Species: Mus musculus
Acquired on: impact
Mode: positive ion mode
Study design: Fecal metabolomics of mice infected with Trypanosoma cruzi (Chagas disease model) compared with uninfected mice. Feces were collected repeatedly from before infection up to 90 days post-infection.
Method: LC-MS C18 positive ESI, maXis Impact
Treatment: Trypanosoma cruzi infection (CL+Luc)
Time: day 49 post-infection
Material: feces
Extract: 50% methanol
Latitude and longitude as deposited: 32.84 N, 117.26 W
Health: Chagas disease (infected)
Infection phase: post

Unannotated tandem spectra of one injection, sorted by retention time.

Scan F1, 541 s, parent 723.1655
MAJOR:
117.0946; 175.1359; 721.4924
MODERATE:
87.0500; 99.0849; 108.0893; 115.0792; 133.0901; 157.1245; 177.1167; 233.1788; 663.4427; 663.7773; 668.4519; 668.7776; 720.4731; 720.9822; 721.1203

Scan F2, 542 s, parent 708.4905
MAJOR:
706.4673; 706.9713
MODERATE:
87.0496; 99.0849; 115.0788; 117.0938; 133.0906; 144.0816; 157.1270; 175.1371; 648.7697; 649.0980; 653.4377; 654.4230; 670.4570; 670.9563; 705.4552; 706.7431

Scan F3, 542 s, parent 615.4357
MAJOR:
87.0495; 117.0953; 175.1348; 223.0651; 285.0127; 286.0124; 355.0736; 356.0718; 357.0706; 372.1031; 373.1027; 389.2502; 393.2097; 447.2895
MODERATE:
115.0800; 299.0645; 451.2514; 505.3340

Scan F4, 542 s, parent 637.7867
MAJOR:
634.7406; 635.1476; 636.1523
MODERATE:
103.0422; 115.0799; 117.0949; 133.0915; 175.1363; 331.2109; 389.2527; 447.2941; 491.3011; 563.3832; 611.3731; 634.1541; 635.0748; 635.4147; 635.7467

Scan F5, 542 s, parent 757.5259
MAJOR:
117.0947; 175.1355; 233.1758; 389.2537; 505.3372
MODERATE:
99.0857; 108.0905; 115.0796; 157.1107; 186.1263; 447.2983; 477.3087; 535.3530; 563.3813; 697.8045; 708.4688; 737.4821; 754.4830

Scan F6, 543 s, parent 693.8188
MAJOR:
87.0501; 99.0853; 108.0900; 115.0788; 117.0946; 133.0903; 157.1286; 175.1370; 177.1161; 363.1996; 389.2474; 465.2697; 505.3346; 563.3742; 634.0925; 634.4280; 691.1050; 691.4389

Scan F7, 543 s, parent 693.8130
MAJOR:
87.0489; 99.0860; 115.0788; 117.0949; 133.0908; 175.1370; 177.1160; 349.1852; 389.2531; 634.0962; 634.4280; 639.3944; 691.1047; 691.4573
MODERATE:
157.1238; 437.2389; 447.2856; 477.3024

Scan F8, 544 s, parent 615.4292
MAJOR:
87.0487; 115.0789; 117.0947; 175.1372; 223.0659; 285.0124; 286.0111; 299.0627; 313.2025; 355.0728; 356.0712; 357.0692; 359.0319; 389.2494; 447.2887; 505.3321; 563.3823
MODERATE:
89.0641

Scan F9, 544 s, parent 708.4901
MAJOR:
117.0953; 133.0897; 157.1263; 175.1360; 648.7747; 649.1053; 649.4443; 706.4689; 706.7632; 706.9738
MODERATE:
87.0484; 89.0654; 99.0860; 108.0896; 115.0784; 177.1162; 654.4257; 705.4526

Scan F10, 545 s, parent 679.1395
MAJOR:
87.0485; 89.0650; 99.0856; 115.0782; 117.0953; 133.0888; 175.1356; 177.1167; 447.2858; 676.4376; 677.4469
MODERATE:
157.1246; 349.1926; 393.2115; 435.2620; 667.4235; 676.0929; 677.0742

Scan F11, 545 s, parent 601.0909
MAJOR:
87.0482; 117.0943; 133.0918; 157.1267; 175.1353; 186.1282; 349.1888; 389.2537; 407.2275; 447.2934; 465.2672; 505.3295; 523.3069; 598.3963
MODERATE:
89.0655; 99.0841; 313.2027; 425.2672

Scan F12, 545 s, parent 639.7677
MAJOR:
87.0485; 99.0844; 115.0798; 117.0949; 133.0902; 157.1270; 175.1385; 177.1151; 389.2185; 389.2557; 447.2982; 505.3324; 636.4150
MODERATE:
147.1060; 405.2121; 563.3812; 637.1448; 637.6908

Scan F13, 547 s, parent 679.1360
MAJOR:
87.0491; 99.0853; 108.0905; 115.0794; 117.0940; 133.0886; 157.1272; 175.1380; 177.1155; 233.1765; 389.2446; 447.2915; 641.3724; 676.1014; 676.1847; 676.4280; 677.0750; 677.4304

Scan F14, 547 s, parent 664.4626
MAJOR:
87.0487; 89.0647; 99.0848; 117.0955; 133.0884; 157.1262; 175.1365; 447.2950; 661.4220; 661.7531; 662.0936
MODERATE:
177.1186; 331.2053; 349.1838; 389.2477; 609.7522; 623.3951; 662.4029

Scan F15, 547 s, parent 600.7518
MAJOR:
87.0471; 117.0958; 175.1376; 389.2492; 447.2991; 454.2807; 505.3351
MODERATE:
89.0654; 99.0850; 103.0433; 115.0808; 133.0905; 233.1738; 409.7675; 563.3678; 597.3965; 597.9072; 598.8991

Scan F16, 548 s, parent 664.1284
MAJOR:
87.0496; 99.0851; 115.0783; 117.0953; 133.0899; 157.1246; 175.1370; 177.1167; 389.2554; 447.2917
MODERATE:
233.1767; 349.1880; 505.3385; 609.4232; 655.3919; 661.4377; 662.0858; 662.3903

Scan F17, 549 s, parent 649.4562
MAJOR:
89.0644; 115.0781; 117.0954; 133.0894; 157.1267; 175.1379; 233.1790; 389.2479; 447.2900; 646.7378; 647.0707; 647.4182
MODERATE:
87.0479; 177.1157; 435.2588; 505.3322; 563.3806; 595.3701

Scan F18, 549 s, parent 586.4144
MAJOR:
299.1425; 301.1559
MODERATE:
87.0489; 108.0889; 117.0939; 133.0905; 175.1361; 233.1811; 300.1454; 302.1656; 389.2547; 421.2423; 433.2717; 435.2607; 447.2933; 490.3164; 584.3766; 584.6370

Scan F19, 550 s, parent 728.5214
MAJOR:
99.0847; 108.0902; 117.0947; 157.1260; 175.1365; 389.2528; 447.2922; 505.3386; 563.3762; 621.4186
MODERATE:
87.0499; 115.0796; 133.0895; 157.1090; 186.1268; 233.1784; 331.2155; 679.4572

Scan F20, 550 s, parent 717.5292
MAJOR:
117.0949; 175.1370; 389.2514; 447.2943; 505.3334; 563.3763; 621.4217; 679.4628
MODERATE:
99.0840; 157.1253; 233.1761; 331.2103; 371.2458; 564.3797; 622.4221; 664.1077; 664.4432; 680.4683

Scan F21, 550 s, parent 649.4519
MAJOR:
87.0491; 99.0848; 115.0788; 117.0952; 133.0886; 175.1373; 233.1785; 389.2509; 437.2371; 447.2944; 646.7392; 647.4217
MODERATE:
177.1158; 505.3127; 553.3241; 563.3484; 611.3662; 646.5009

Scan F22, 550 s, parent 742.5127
MAJOR:
87.0487; 99.0847; 115.0820; 117.0947; 157.1238; 175.1367; 389.2544; 438.2902; 447.2925; 467.3089; 496.3300; 505.3299; 683.1293; 688.1151; 688.4479; 737.4999; 739.4711
MODERATE:
186.1279

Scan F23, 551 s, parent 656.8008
MAJOR:
654.0892; 654.4233; 654.7594
MODERATE:
87.0483; 117.0956; 133.0906; 157.1268; 175.1364; 233.1818; 389.2521; 447.2946; 462.2871; 491.3126; 505.3332; 634.7529; 653.9269; 654.1750; 655.0920

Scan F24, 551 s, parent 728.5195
MAJOR:
87.0480; 99.0844; 108.0903; 115.0786; 117.0960; 133.0905; 157.1257; 175.1364; 186.1270; 233.1766; 389.2516; 447.2930; 505.3376; 563.3794; 621.4168; 679.4617; 726.7969
MODERATE:
313.2001

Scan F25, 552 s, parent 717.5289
MAJOR:
117.0949; 175.1361; 233.1795; 313.2007; 331.2098; 389.2527; 447.2932; 505.3355; 506.3385; 563.3787; 621.4233; 679.4626; 713.8073; 714.1439
MODERATE:
157.1077; 664.1039; 664.4409; 680.4589

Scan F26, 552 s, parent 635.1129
MAJOR:
87.0487; 99.0858; 117.0955; 133.0901; 389.2518; 447.2943; 631.9077; 632.1580; 632.4062; 632.6574; 633.1495
MODERATE:
89.0639; 108.0903; 115.0803; 157.1284; 175.1369; 349.1849; 625.3763

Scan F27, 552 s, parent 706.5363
MAJOR:
117.0943; 175.1370; 703.1201; 703.4567; 703.7893
MODERATE:
87.0482; 89.0633; 99.0848; 108.0903; 115.0795; 133.0895; 157.1269; 233.1763; 649.4247; 649.7624; 650.0998; 702.7877; 704.1239

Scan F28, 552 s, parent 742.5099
MAJOR:
99.0833; 117.0942; 133.0901; 157.1252; 175.1353; 233.1767; 409.2699; 438.2870; 447.2901; 467.3127; 496.3326; 505.3325; 525.3544; 682.7982; 683.1245; 683.4619; 688.1182; 737.4993

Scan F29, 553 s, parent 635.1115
MAJOR:
117.0956; 133.0904; 157.1250; 175.1356; 447.2891; 631.9039; 632.1592; 632.4067; 632.6614
MODERATE:
115.0791; 233.1780; 389.2482; 393.2094; 505.3251; 509.2934; 625.3746; 632.9163; 633.1486

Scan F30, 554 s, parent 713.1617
MAJOR:
87.0480; 115.0791; 117.0950; 133.0898; 157.1250; 175.1367; 177.1177; 233.1792; 389.2476; 447.2990; 505.3313; 563.3763; 621.4189; 653.4374; 653.7744; 658.7604; 679.4621; 711.4527
